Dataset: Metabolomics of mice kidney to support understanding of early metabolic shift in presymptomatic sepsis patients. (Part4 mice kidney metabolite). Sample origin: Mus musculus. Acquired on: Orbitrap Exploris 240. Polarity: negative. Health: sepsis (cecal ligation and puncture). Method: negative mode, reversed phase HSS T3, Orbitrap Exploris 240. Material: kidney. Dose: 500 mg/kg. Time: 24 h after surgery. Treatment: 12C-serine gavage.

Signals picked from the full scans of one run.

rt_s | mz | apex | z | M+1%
405 | 486.257 | 2.3e5 | 1 | 20
405 | 553.300 | 2.3e5 | - | -
405 | 570.274 | 1.9e5 | 1 | 32
405 | 441.199 | 1.5e5 | - | -
405 | 378.203 | 1.5e5 | - | -
405 | 384.156 | 1.5e5 | - | -
405 | 655.287 | 1.3e5 | - | -
405 | 397.246 | 1.1e5 | - | -
405 | 665.315 | 1.1e5 | - | -
405 | 158.082 | 9.8e4 | - | -
405 | 300.136 | 9.2e4 | - | -
405 | 207.012 | 8.2e4 | - | -
406 | 215.093 | 4.4e5 | - | -
406 | 656.367 | 4.3e5 | 1 | 32
406 | 320.162 | 2.7e5 | - | -
406 | 357.128 | 2.5e5 | - | -
406 | 598.300 | 1.9e5 | - | -
406 | 403.200 | 1.1e5 | - | -
406 | 592.372 | 1.0e5 | - | -
406 | 660.279 | 9.9e4 | - | -
406 | 520.279 | 9.0e4 | - | -
406 | 517.194 | 8.6e4 | - | -
407 | 550.228 | 6.0e5 | 1 | 31
407 | 412.049 | 4.4e5 | - | -
407 | 391.149 | 4.3e5 | - | -
407 | 560.258 | 3.6e5 | - | -
407 | 415.220 | 3.3e5 | 1 | 22
407 | 577.248 | 3.2e5 | 1 | 32
407 | 377.081 | 2.3e5 | - | -
407 | 372.214 | 2.1e5 | - | -
407 | 573.235 | 2.1e5 | - | -
407 | 406.084 | 1.4e5 | - | -
407 | 414.046 | 1.4e5 | - | -
407 | 612.339 | 1.1e5 | - | -
407 | 402.021 | 1.1e5 | 1 | 33
407 | 307.130 | 1.1e5 | - | -
407 | 421.209 | 1.1e5 | - | -
407 | 418.084 | 9.9e4 | - | -
407 | 168.989 | 8.2e4 | - | -
407 | 549.218 | 4.7e5 | - | -
407 | 675.364 | 4.5e5 | 2 | 76
407 | 485.187 | 4.0e5 | - | -
407 | 407.170 | 3.5e5 | - | -
407 | 471.202 | 3.1e5 | - | -
407 | 713.388 | 2.7e5 | - | -
407 | 846.378 | 2.6e5 | 2 | 64
407 | 417.199 | 2.2e5 | - | -
407 | 371.194 | 2.1e5 | - | -
407 | 498.221 | 2.0e5 | - | -
407 | 434.189 | 1.9e5 | - | -
407 | 533.223 | 1.7e5 | - | -
407 | 159.066 | 1.5e5 | - | -
407 | 115.076 | 9.7e4 | - | -
407 | 455.207 | 8.9e4 | - | -
407 | 465.234 | 8.6e4 | - | -
407 | 494.207 | 7.9e4 | - | -
408 | 314.172 | 4.5e5 | - | -
408 | 762.396 | 4.5e5 | 2 | 77
408 | 344.219 | 3.1e5 | - | -
408 | 528.316 | 2.6e5 | - | -
408 | 457.267 | 2.0e5 | - | -
408 | 473.199 | 1.0e5 | - | -
408 | 472.228 | 9.4e4 | - | -
408 | 492.245 | 8.9e4 | - | -
408 | 483.240 | 4.1e5 | - | -
408 | 458.244 | 4.0e5 | 1 | 25
408 | 392.219 | 3.5e5 | - | -
408 | 540.771 | 1.5e5 | 2 | 69
408 | 506.212 | 1.1e5 | - | -
408 | 192.067 | 9.9e4 | - | -
408 | 396.211 | 9.3e4 | - | -
409 | 391.220 | 4.5e5 | - | -
409 | 499.289 | 3.0e5 | - | -
409 | 516.267 | 2.7e5 | - | -
409 | 461.089 | 2.6e5 | - | -
409 | 748.861 | 2.6e5 | 2 | 74
409 | 598.307 | 2.3e5 | - | -
409 | 670.342 | 2.1e5 | - | -
409 | 465.185 | 1.9e5 | - | -
409 | 942.508 | 1.7e5 | 1 | 53
409 | 491.288 | 1.6e5 | - | -
409 | 520.292 | 1.6e5 | - | -
409 | 378.167 | 1.6e5 | - | -
409 | 430.160 | 1.6e5 | - | -
409 | 605.306 | 1.3e5 | - | -
409 | 484.314 | 1.1e5 | - | -
409 | 293.115 | 1.1e5 | - | -
409 | 387.207 | 9.6e4 | - | -
409 | 416.091 | 8.8e4 | - | -
410 | 643.440 | 1.9e5 | - | -
410 | 557.295 | 1.6e5 | - | -
410 | 544.263 | 1.5e5 | - | -
410 | 503.252 | 1.2e5 | - | -
410 | 417.235 | 7.9e4 | - | -
410 | 606.303 | 5.2e5 | 1 | 28
410 | 330.204 | 4.9e5 | - | -
410 | 684.320 | 4.6e5 | - | -
410 | 592.372 | 4.5e5 | 1 | 38
410 | 633.321 | 3.2e5 | - | -
410 | 428.202 | 2.6e5 | - | -
410 | 545.226 | 2.2e5 | 1 | 26
410 | 616.333 | 1.9e5 | 1 | 33
410 | 629.309 | 1.9e5 | - | -
410 | 594.330 | 1.7e5 | 1 | 32
410 | 467.210 | 1.4e5 | - | -
410 | 463.200 | 1.2e5 | - | -
410 | 477.238 | 9.8e4 | - | -
410 | 434.226 | 8.8e4 | - | -
410 | 431.232 | 8.3e4 | - | -
410 | 236.979 | 8.2e4 | - | -
411 | 385.246 | 5.0e5 | 1 | 19
411 | 448.241 | 4.4e5 | - | -
411 | 431.251 | 4.2e5 | 1 | 22
411 | 412.049 | 4.0e5 | 1 | 21
411 | 529.249 | 3.6e5 | 1 | 24
411 | 391.149 | 3.4e5 | 1 | 20
411 | 464.229 | 3.4e5 | - | -
411 | 578.356 | 2.9e5 | 1 | 32
411 | 693.420 | 2.5e5 | 1 | 44
411 | 451.233 | 2.3e5 | - | -
411 | 170.082 | 2.0e5 | - | -
411 | 848.489 | 2.0e5 | - | -
411 | 513.304 | 1.8e5 | - | -
411 | 406.084 | 1.7e5 | - | -
411 | 414.186 | 1.6e5 | - | -
411 | 654.236 | 1.4e5 | - | -
411 | 385.210 | 1.4e5 | - | -
411 | 964.512 | 1.4e5 | 2 | 150
411 | 387.225 | 1.4e5 | - | -
411 | 709.395 | 1.3e5 | 1 | 53
411 | 204.070 | 1.3e5 | - | -
411 | 543.317 | 1.2e5 | - | -
411 | 313.132 | 1.2e5 | - | -
411 | 644.208 | 1.2e5 | - | -
411 | 579.293 | 1.1e5 | - | -
411 | 444.228 | 1.1e5 | 1 | 32
411 | 230.140 | 1.0e5 | - | -
411 | 440.219 | 9.9e4 | - | -
411 | 636.400 | 9.0e4 | - | -
411 | 487.235 | 8.9e4 | - | -
412 | 542.245 | 4.0e5 | - | -
412 | 515.234 | 3.9e5 | 1 | 26
412 | 415.256 | 3.9e5 | 1 | 21
412 | 428.252 | 2.3e5 | 1 | 26
412 | 491.247 | 2.1e5 | - | -
412 | 706.415 | 2.1e5 | - | -
412 | 437.217 | 2.1e5 | - | -
412 | 624.268 | 1.6e5 | - | -
412 | 474.258 | 1.4e5 | - | -
412 | 746.456 | 1.1e5 | - | -
412 | 466.225 | 9.4e4 | - | -
412 | 614.239 | 9.0e4 | - | -
412 | 626.356 | 5.4e5 | 1 | 30
412 | 529.281 | 4.1e5 | 1 | 37
412 | 394.198 | 3.8e5 | 1 | 22
412 | 679.404 | 3.3e5 | 1 | 42
412 | 384.169 | 3.0e5 | 1 | 18
412 | 462.186 | 2.7e5 | - | -
412 | 345.143 | 2.5e5 | - | -
412 | 340.224 | 2.3e5 | - | -
412 | 131.071 | 2.2e5 | - | -
412 | 591.792 | 1.9e5 | 2 | 38
412 | 709.341 | 1.7e5 | 2 | 77
412 | 500.309 | 1.5e5 | - | -
412 | 413.130 | 1.3e5 | - | -
412 | 536.287 | 1.2e5 | - | -
412 | 614.302 | 1.2e5 | - | -
412 | 585.325 | 1.2e5 | - | -
412 | 379.081 | 1.0e5 | - | -
412 | 411.188 | 9.0e4 | - | -
412 | 689.423 | 8.4e4 | - | -
412 | 367.052 | 8.2e4 | - | -
412 | 778.473 | 8.2e4 | - | -
412 | 525.254 | 8.1e4 | - | -
412 | 439.215 | 8.0e4 | - | -
413 | 429.236 | 4.4e5 | 1 | 23
413 | 172.098 | 2.9e5 | - | -
413 | 755.869 | 1.9e5 | 2 | 71
413 | 649.393 | 1.2e5 | - | -
413 | 557.244 | 1.0e5 | - | -
413 | 514.325 | 9.8e4 | - | -
413 | 157.087 | 8.1e4 | - | -
413 | 449.204 | 7.8e4 | - | -
414 | 357.214 | 5.8e5 | 1 | 15
414 | 371.230 | 4.0e5 | - | -
414 | 362.208 | 2.5e5 | - | -
414 | 673.822 | 1.9e5 | 2 | 80
414 | 521.298 | 1.8e5 | - | -
414 | 350.151 | 1.7e5 | - | -
414 | 587.344 | 1.6e5 | - | -
414 | 407.206 | 1.5e5 | - | -
414 | 387.204 | 1.0e5 | - | -
414 | 727.403 | 9.9e4 | - | -
414 | 588.343 | 9.8e4 | - | -
414 | 401.240 | 5.8e5 | 1 | 19
414 | 330.204 | 4.9e5 | 1 | 22
414 | 289.141 | 3.3e5 | - | -
414 | 563.233 | 3.2e5 | - | -
414 | 405.214 | 2.0e5 | 1 | 24
414 | 428.199 | 2.0e5 | - | -
